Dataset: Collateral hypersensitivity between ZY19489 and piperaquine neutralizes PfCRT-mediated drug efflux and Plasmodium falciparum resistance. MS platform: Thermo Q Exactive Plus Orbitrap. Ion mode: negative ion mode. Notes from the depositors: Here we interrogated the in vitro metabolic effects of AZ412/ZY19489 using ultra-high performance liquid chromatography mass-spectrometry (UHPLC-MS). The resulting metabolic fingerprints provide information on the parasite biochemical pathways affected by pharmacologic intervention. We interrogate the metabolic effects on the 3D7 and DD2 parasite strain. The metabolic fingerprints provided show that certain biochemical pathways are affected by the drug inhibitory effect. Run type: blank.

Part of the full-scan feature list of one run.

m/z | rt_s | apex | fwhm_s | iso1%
332.183 | 1156 | 7.7e4 | 9 | -
426.324 | 1156 | 7.6e4 | 6 | -
382.309 | 1156 | 5.0e4 | 3 | -
620.466 | 1156 | 4.8e4 | 3 | -
549.393 | 1156 | 4.7e4 | 3 | -
451.319 | 1156 | 4.4e4 | 5 | -
353.282 | 1156 | 4.0e5 | 7 | 20
399.251 | 1156 | 3.0e5 | 7 | 21
275.187 | 1156 | 1.1e5 | 8 | -
394.225 | 1156 | 1.1e5 | 20 | -
537.392 | 1156 | 9.9e4 | 6 | -
406.244 | 1156 | 8.6e4 | 7 | -
521.361 | 1156 | 7.9e4 | 7 | -
578.418 | 1156 | 6.2e4 | 9 | -
582.414 | 1156 | 5.3e4 | 6 | -
402.251 | 1156 | 4.5e4 | 7 | -
798.725 | 1156 | 4.5e4 | 6 | 92
284.151 | 1156 | 4.3e4 | 3 | -
314.235 | 1157 | 3.2e5 | 10 | -
323.235 | 1157 | 2.7e5 | 12 | 19
509.397 | 1157 | 2.1e5 | 5 | 37
320.201 | 1157 | 1.1e5 | 14 | -
351.230 | 1157 | 1.1e5 | 49 | -
471.345 | 1157 | 9.5e4 | 6 | -
388.227 | 1157 | 7.0e4 | 16 | -
550.387 | 1157 | 6.5e4 | 9 | -
497.398 | 1157 | 6.2e4 | 33 | -
269.140 | 1157 | 5.4e4 | 4 | -
538.387 | 1157 | 5.2e4 | 5 | -
381.314 | 1157 | 4.6e4 | 15 | -
316.169 | 1157 | 1.4e5 | 13 | -
368.209 | 1157 | 7.7e4 | 30 | -
333.196 | 1157 | 7.1e4 | 14 | -
253.145 | 1157 | 6.0e4 | 5 | -
320.188 | 1157 | 5.7e4 | 37 | -
577.424 | 1157 | 5.7e4 | 6 | -
446.015 | 1157 | 5.3e4 | 3 | -
276.198 | 1157 | 4.8e4 | 16 | -
338.165 | 1157 | 4.6e4 | 2 | -
566.419 | 1157 | 4.4e4 | 5 | -
299.187 | 1157 | 4.4e4 | 13 | -
316.250 | 1158 | 2.9e5 | 6 | 22
376.235 | 1158 | 2.4e5 | 6 | 20
460.030 | 1158 | 1.6e5 | 5 | -
391.979 | 1158 | 9.9e4 | 5 | -
522.356 | 1158 | 7.2e4 | 9 | -
591.403 | 1158 | 5.9e4 | 6 | -
542.419 | 1158 | 4.5e4 | 3 | -
331.180 | 1159 | 3.9e5 | 9 | -
279.209 | 1159 | 2.9e5 | 8 | 16
288.219 | 1159 | 1.9e5 | 6 | -
352.191 | 1159 | 1.3e5 | 6 | -
390.213 | 1159 | 1.0e5 | 6 | -
579.403 | 1159 | 8.5e4 | 14 | -
303.230 | 1159 | 7.6e4 | 6 | -
563.408 | 1159 | 7.4e4 | 5 | -
304.156 | 1159 | 6.7e4 | 8 | -
649.457 | 1159 | 5.0e4 | 5 | -
440.322 | 1159 | 4.8e4 | 10 | -
380.293 | 1159 | 4.5e4 | 5 | -
345.241 | 1159 | 2.8e5 | 11 | -
407.256 | 1159 | 2.7e5 | 6 | 22
372.240 | 1159 | 1.9e5 | 22 | -
343.225 | 1159 | 1.2e5 | 40 | -
333.178 | 1159 | 1.2e5 | 9 | -
399.202 | 1159 | 1.1e5 | 5 | -
392.207 | 1159 | 7.1e4 | 5 | -
315.238 | 1159 | 6.9e4 | 9 | -
333.256 | 1159 | 6.0e4 | 9 | -
329.154 | 1159 | 5.8e4 | 4 | -
593.419 | 1159 | 5.6e4 | 11 | -
398.206 | 1159 | 5.1e4 | 3 | -
280.229 | 1159 | 4.9e4 | 3 | -
327.194 | 1159 | 4.7e4 | 9 | -
420.259 | 1159 | 4.6e4 | 5 | -
567.403 | 1159 | 4.6e4 | 5 | -
358.199 | 1159 | 4.3e4 | 5 | -
311.976 | 1160 | 1.2e5 | 5 | -
596.430 | 1160 | 1.1e5 | 5 | -
375.251 | 1160 | 1.0e5 | 8 | -
592.398 | 1160 | 9.3e4 | 4 | -
361.221 | 1160 | 9.2e4 | 8 | -
378.191 | 1160 | 7.6e4 | 5 | -
323.271 | 1160 | 5.7e4 | 4 | -
581.419 | 1160 | 5.6e4 | 4 | -
606.414 | 1160 | 5.4e4 | 4 | -
552.403 | 1160 | 5.4e4 | 5 | -
577.388 | 1160 | 5.3e4 | 3 | -
610.446 | 1160 | 4.9e4 | 5 | -
523.340 | 1160 | 4.7e4 | 4 | -
594.413 | 1160 | 4.6e4 | 7 | -
427.319 | 1160 | 4.3e4 | 9 | -
366.230 | 1160 | 3.1e5 | 24 | 23
401.216 | 1160 | 2.9e5 | 5 | 17
318.229 | 1160 | 2.5e5 | 11 | 16
362.218 | 1160 | 2.2e5 | 8 | -
372.221 | 1160 | 1.8e5 | 6 | -
251.177 | 1160 | 1.3e5 | 6 | -
358.205 | 1160 | 8.2e4 | 4 | -
266.164 | 1160 | 5.4e4 | 4 | -
430.204 | 1160 | 5.3e4 | 4 | -
595.398 | 1160 | 5.3e4 | 3 | -
392.176 | 1160 | 5.1e4 | 3 | -
593.382 | 1160 | 4.7e4 | 2 | -
537.356 | 1160 | 4.6e4 | 5 | -
385.308 | 1161 | 3.3e5 | 9 | 22
339.303 | 1161 | 3.1e5 | 8 | 22
309.172 | 1161 | 1.8e5 | 6 | -
285.219 | 1161 | 1.6e5 | 29 | -
315.194 | 1161 | 1.6e5 | 5 | -
376.283 | 1161 | 1.2e5 | 6 | -
387.243 | 1161 | 1.2e5 | 14 | -
406.192 | 1161 | 7.4e4 | 5 | -
346.204 | 1161 | 7.3e4 | 19 | -
269.177 | 1161 | 4.5e4 | 4 | -
417.232 | 1161 | 4.4e4 | 3 | -
310.240 | 1161 | 4.3e4 | 4 | -
377.277 | 1161 | 1.9e5 | 6 | -
345.196 | 1161 | 1.1e5 | 7 | -
258.208 | 1161 | 8.1e4 | 13 | -
324.183 | 1161 | 6.0e4 | 15 | -
566.455 | 1162 | 6.4e4 | 6 | -
390.230 | 1162 | 4.8e4 | 17 | -
423.324 | 1163 | 3.2e5 | 10 | 30
373.313 | 1163 | 2.8e5 | 9 | 16
346.225 | 1163 | 1.8e5 | 15 | -
408.280 | 1163 | 1.6e5 | 9 | -
417.320 | 1163 | 1.5e5 | 9 | -
285.227 | 1163 | 1.4e5 | 16 | -
413.340 | 1163 | 1.3e5 | 10 | -
652.602 | 1163 | 9.3e4 | 5 | -
390.249 | 1163 | 9.1e4 | 7 | -
484.377 | 1163 | 7.9e4 | 16 | -
318.193 | 1163 | 7.3e4 | 5 | -
645.462 | 1163 | 7.2e4 | 3 | -
307.204 | 1163 | 7.1e4 | 25 | -
255.172 | 1163 | 6.3e4 | 7 | -
394.272 | 1163 | 5.6e4 | 5 | -
536.372 | 1163 | 4.6e4 | 5 | -
279.161 | 1163 | 4.5e4 | 3 | -
418.317 | 1163 | 3.3e5 | 10 | 18
313.251 | 1163 | 3.0e5 | 6 | 21
311.235 | 1163 | 2.7e5 | 24 | 19
349.227 | 1163 | 2.4e5 | 6 | -
394.295 | 1163 | 1.2e5 | 10 | -
622.518 | 1163 | 1.1e5 | 4 | -
480.218 | 1163 | 1.0e5 | 5 | -
311.271 | 1163 | 7.9e4 | 4 | -
461.183 | 1163 | 7.7e4 | 6 | -
351.225 | 1163 | 7.3e4 | 5 | -
467.350 | 1163 | 6.8e4 | 19 | -
524.231 | 1163 | 6.5e4 | 5 | -
358.261 | 1163 | 6.4e4 | 14 | -
314.218 | 1163 | 5.6e4 | 5 | -
285.172 | 1163 | 5.4e4 | 5 | -
253.193 | 1163 | 5.3e4 | 6 | -
524.294 | 1163 | 5.1e4 | 3 | -
295.175 | 1163 | 4.8e4 | 7 | -
372.260 | 1163 | 4.7e4 | 5 | -
459.271 | 1164 | 3.9e5 | 5 | 23
702.520 | 1164 | 2.1e5 | 4 | 41
575.419 | 1164 | 1.6e5 | 5 | 43
411.263 | 1164 | 1.6e5 | 6 | -
697.541 | 1164 | 1.1e5 | 4 | -
661.566 | 1164 | 8.0e4 | 3 | -
435.250 | 1164 | 4.7e4 | 4 | -
458.274 | 1164 | 1.9e5 | 5 | -
268.229 | 1164 | 1.7e5 | 5 | -
447.331 | 1164 | 1.0e5 | 6 | -
659.478 | 1164 | 7.0e4 | 3 | -
482.283 | 1164 | 6.6e4 | 3 | -
313.167 | 1164 | 5.5e4 | 5 | -
596.539 | 1165 | 1.3e5 | 6 | 45
401.267 | 1165 | 1.0e5 | 22 | -
448.327 | 1165 | 2.0e5 | 7 | -
636.461 | 1165 | 1.2e5 | 4 | -
623.441 | 1165 | 7.8e4 | 3 | -
510.392 | 1165 | 7.4e4 | 8 | -
344.259 | 1165 | 6.7e4 | 4 | -
400.283 | 1165 | 6.6e4 | 6 | -
330.249 | 1165 | 5.9e4 | 6 | -
277.145 | 1165 | 5.8e4 | 7 | -
539.408 | 1165 | 5.2e4 | 2 | -
283.240 | 1166 | 2.3e5 | 9 | 20
726.497 | 1166 | 1.4e5 | 6 | 49
322.276 | 1166 | 1.3e5 | 6 | -
337.287 | 1166 | 1.2e5 | 7 | -
332.272 | 1166 | 1.2e5 | 6 | -
640.351 | 1166 | 1.1e5 | 5 | -
290.177 | 1166 | 8.7e4 | 11 | -
400.291 | 1166 | 8.3e4 | 29 | -
582.487 | 1166 | 7.6e4 | 5 | -
346.241 | 1166 | 6.6e4 | 11 | -
382.186 | 1166 | 5.9e4 | 3 | -
690.367 | 1166 | 5.7e4 | 3 | -
559.377 | 1166 | 5.2e4 | 3 | -
469.239 | 1166 | 4.8e4 | 3 | -
333.174 | 1166 | 4.5e4 | 10 | -
305.165 | 1167 | 4.2e5 | 5 | 17
459.204 | 1167 | 3.4e5 | 6 | 30
373.264 | 1167 | 3.3e5 | 6 | 24
329.209 | 1167 | 2.8e5 | 6 | 17
509.361 | 1167 | 1.8e5 | 7 | 32
449.175 | 1167 | 1.1e5 | 6 | -
414.299 | 1167 | 6.2e4 | 10 | -
368.293 | 1167 | 2.4e5 | 6 | 20
293.188 | 1167 | 2.3e5 | 6 | -
496.341 | 1167 | 1.0e5 | 6 | -
362.256 | 1167 | 8.9e4 | 6 | -
426.250 | 1167 | 7.9e4 | 21 | -
455.387 | 1167 | 6.8e4 | 23 | -
465.298 | 1167 | 5.9e4 | 6 | -
332.184 | 1167 | 5.6e4 | 3 | -
410.275 | 1167 | 5.0e4 | 10 | -
359.228 | 1167 | 4.7e4 | 56 | -
267.217 | 1168 | 2.5e5 | 7 | -
333.220 | 1168 | 1.8e5 | 6 | -
318.172 | 1168 | 1.0e5 | 8 | -
579.512 | 1168 | 9.5e4 | 4 | -
347.212 | 1168 | 7.8e4 | 19 | -
416.278 | 1168 | 7.2e4 | 6 | -
292.206 | 1168 | 6.1e4 | 3 | -
406.225 | 1168 | 5.9e4 | 9 | -
302.235 | 1168 | 1.7e5 | 6 | -
479.387 | 1168 | 1.3e5 | 7 | -
381.241 | 1168 | 1.2e5 | 38 | -
256.229 | 1168 | 1.1e5 | 5 | -
304.187 | 1168 | 8.0e4 | 4 | -
481.366 | 1168 | 7.4e4 | 7 | -
293.224 | 1168 | 6.8e4 | 9 | -
391.239 | 1168 | 6.6e4 | 4 | -
411.324 | 1168 | 5.7e4 | 14 | -
348.196 | 1168 | 4.7e4 | 11 | -
315.266 | 1169 | 3.6e5 | 7 | 20
356.245 | 1169 | 3.2e5 | 20 | -
250.146 | 1169 | 2.6e5 | 5 | -
302.190 | 1169 | 2.6e5 | 5 | -
341.318 | 1169 | 2.4e5 | 22 | -
426.324 | 1169 | 1.4e5 | 5 | -
483.382 | 1169 | 1.4e5 | 4 | -
403.190 | 1169 | 1.2e5 | 5 | -
332.205 | 1169 | 9.9e4 | 3 | -
379.225 | 1169 | 8.0e4 | 26 | -
485.234 | 1169 | 7.4e4 | 5 | -
500.408 | 1169 | 7.4e4 | 5 | -
405.254 | 1169 | 7.2e4 | 8 | -
499.377 | 1169 | 7.1e4 | 3 | -
630.367 | 1169 | 6.5e4 | 3 | -
332.224 | 1169 | 5.6e4 | 16 | -
419.227 | 1169 | 5.5e4 | 2 | -
279.172 | 1169 | 5.4e4 | 5 | -
452.387 | 1169 | 5.2e4 | 5 | -
271.212 | 1169 | 5.1e4 | 3 | -
321.190 | 1169 | 2.3e5 | 5 | -
333.202 | 1169 | 2.2e5 | 4 | -
363.230 | 1169 | 2.1e5 | 6 | 23
306.208 | 1169 | 2.0e5 | 6 | -
437.340 | 1169 | 1.2e5 | 8 | -
387.324 | 1169 | 6.7e4 | 14 | -
298.164 | 1169 | 6.6e4 | 3 | -
330.208 | 1169 | 5.9e4 | 5 | -
403.298 | 1169 | 5.5e4 | 3 | -
511.377 | 1169 | 5.4e4 | 3 | -
289.195 | 1169 | 5.2e4 | 3 | -
580.435 | 1169 | 5.1e4 | 9 | -
406.280 | 1169 | 4.7e4 | 6 | -
340.250 | 1169 | 4.3e4 | 9 | -
403.261 | 1169 | 4.3e4 | 3 | -
320.209 | 1170 | 1.7e5 | 7 | -
350.282 | 1170 | 1.3e5 | 7 | -
420.223 | 1170 | 1.2e5 | 3 | -
466.330 | 1170 | 6.6e4 | 31 | -
441.298 | 1170 | 6.0e4 | 25 | -
287.207 | 1170 | 5.0e4 | 3 | -
388.234 | 1170 | 4.9e4 | 5 | -
480.346 | 1171 | 3.3e5 | 7 | 28
288.219 | 1171 | 3.2e5 | 5 | 19
395.329 | 1171 | 2.3e5 | 5 | 24
322.203 | 1171 | 1.7e5 | 29 | -
294.220 | 1171 | 1.6e5 | 5 | -
317.224 | 1171 | 1.6e5 | 5 | -
382.225 | 1171 | 1.2e5 | 37 | -
317.201 | 1171 | 9.6e4 | 7 | -
328.178 | 1171 | 8.2e4 | 6 | -
336.196 | 1171 | 8.0e4 | 7 | -
466.366 | 1171 | 7.2e4 | 8 | -
375.251 | 1171 | 7.0e4 | 5 | -
309.172 | 1171 | 6.7e4 | 4 | -
303.203 | 1171 | 6.7e4 | 2 | -
509.397 | 1171 | 6.1e4 | 6 | -
307.240 | 1171 | 5.2e4 | 13 | -
398.275 | 1171 | 5.2e4 | 10 | -
492.382 | 1171 | 4.7e4 | 2 | -
301.206 | 1171 | 1.9e5 | 5 | -
482.398 | 1171 | 1.0e5 | 3 | -
406.244 | 1171 | 1.0e5 | 9 | -
349.214 | 1171 | 8.7e4 | 11 | -
440.359 | 1171 | 7.5e4 | 6 | -
356.201 | 1171 | 6.9e4 | 5 | -
376.214 | 1171 | 5.0e4 | 6 | -
269.177 | 1171 | 4.9e4 | 7 | -
593.528 | 1172 | 1.3e5 | 7 | -
416.322 | 1172 | 1.3e5 | 14 | -
740.513 | 1172 | 9.4e4 | 3 | -
543.475 | 1172 | 8.3e4 | 3 | -
443.314 | 1172 | 5.9e4 | 7 | -
357.249 | 1172 | 5.8e4 | 16 | -
412.235 | 1172 | 4.8e4 | 4 | -
592.544 | 1172 | 2.6e5 | 3 | 38
431.336 | 1172 | 2.0e5 | 7 | -
609.523 | 1172 | 1.7e5 | 6 | 37
633.498 | 1172 | 1.2e5 | 3 | -
608.539 | 1172 | 1.0e5 | 5 | -
278.213 | 1172 | 8.5e4 | 10 | -
526.496 | 1172 | 7.8e4 | 5 | -
637.455 | 1172 | 7.7e4 | 3 | -
682.467 | 1172 | 6.9e4 | 4 | -
627.534 | 1172 | 6.9e4 | 3 | -
650.548 | 1172 | 5.8e4 | 2 | -
695.608 | 1172 | 5.2e4 | 2 | -
539.408 | 1172 | 4.9e4 | 3 | -
650.477 | 1173 | 3.7e5 | 5 | 39
501.278 | 1173 | 2.9e5 | 6 | -
716.536 | 1173 | 1.2e5 | 6 | 53
544.288 | 1173 | 1.2e5 | 6 | -
675.604 | 1173 | 8.7e4 | 4 | -
555.476 | 1173 | 8.4e4 | 5 | -
649.493 | 1173 | 7.7e4 | 4 | -
596.430 | 1173 | 7.6e4 | 8 | -
485.434 | 1173 | 7.4e4 | 5 | -
656.487 | 1173 | 6.4e4 | 3 | -
471.293 | 1173 | 4.0e5 | 6 | -
467.187 | 1173 | 3.3e5 | 6 | 25
408.311 | 1173 | 3.2e5 | 6 | 17
338.235 | 1173 | 3.0e5 | 10 | 20
386.329 | 1173 | 2.6e5 | 5 | -
543.225 | 1173 | 2.5e5 | 5 | 30
430.257 | 1173 | 2.3e5 | 5 | -
647.539 | 1173 | 2.2e5 | 5 | 37
500.282 | 1173 | 2.1e5 | 6 | -
668.488 | 1173 | 2.0e5 | 5 | 45
576.403 | 1173 | 2.0e5 | 5 | 32
666.472 | 1173 | 1.8e5 | 6 | 42
757.512 | 1173 | 1.7e5 | 4 | 34
690.509 | 1173 | 1.7e5 | 5 | -
723.567 | 1173 | 1.7e5 | 5 | 43
402.343 | 1173 | 1.7e5 | 31 | -
362.285 | 1173 | 1.5e5 | 6 | -
624.461 | 1173 | 1.5e5 | 4 | -
721.551 | 1173 | 1.4e5 | 5 | -
716.558 | 1173 | 1.4e5 | 4 | 42
429.279 | 1173 | 1.4e5 | 6 | -
545.284 | 1173 | 1.2e5 | 6 | -
583.507 | 1173 | 1.2e5 | 4 | -
625.518 | 1173 | 1.1e5 | 5 | -
611.539 | 1173 | 1.0e5 | 4 | -
361.222 | 1173 | 1.0e5 | 5 | -
663.472 | 1173 | 9.9e4 | 7 | -
487.302 | 1173 | 9.5e4 | 5 | -
372.313 | 1173 | 9.0e4 | 5 | -
607.507 | 1173 | 8.7e4 | 5 | -
553.460 | 1173 | 8.7e4 | 5 | -
411.251 | 1173 | 8.0e4 | 41 | -
664.456 | 1173 | 7.3e4 | 3 | -
405.235 | 1173 | 6.9e4 | 4 | -
356.318 | 1173 | 6.2e4 | 4 | -
707.498 | 1173 | 6.2e4 | 3 | -
431.274 | 1173 | 5.7e4 | 3 | -
499.285 | 1173 | 5.3e4 | 3 | -
716.488 | 1174 | 3.5e5 | 5 | 41
449.265 | 1174 | 3.1e5 | 6 | -
403.238 | 1174 | 2.3e5 | 6 | -
463.250 | 1174 | 1.9e5 | 6 | -
652.493 | 1174 | 1.6e5 | 5 | -
634.482 | 1174 | 1.6e5 | 7 | 31
688.493 | 1174 | 1.4e5 | 5 | -
441.407 | 1174 | 1.4e5 | 6 | -
694.576 | 1174 | 1.2e5 | 4 | -
665.524 | 1174 | 1.2e5 | 3 | -
719.535 | 1174 | 1.2e5 | 5 | -
648.461 | 1174 | 9.9e4 | 7 | -
649.555 | 1174 | 9.2e4 | 3 | -
718.504 | 1174 | 8.8e4 | 4 | -
665.488 | 1174 | 8.5e4 | 5 | -
565.208 | 1174 | 8.4e4 | 4 | -
692.488 | 1174 | 7.2e4 | 3 | -
333.232 | 1174 | 7.1e4 | 5 | -
709.514 | 1174 | 6.8e4 | 3 | -
736.561 | 1174 | 6.1e4 | 2 | -
733.514 | 1174 | 5.0e4 | 3 | -
594.532 | 1174 | 4.6e4 | 4 | -
344.224 | 1175 | 1.5e5 | 9 | -
594.414 | 1175 | 1.0e5 | 6 | -
270.198 | 1175 | 7.6e4 | 5 | -
507.256 | 1175 | 6.4e4 | 4 | -
678.473 | 1175 | 6.3e4 | 3 | -
739.561 | 1175 | 5.5e4 | 3 | -
295.240 | 1175 | 3.5e5 | 6 | 23
260.187 | 1175 | 2.8e5 | 6 | -
367.278 | 1175 | 1.5e5 | 5 | -
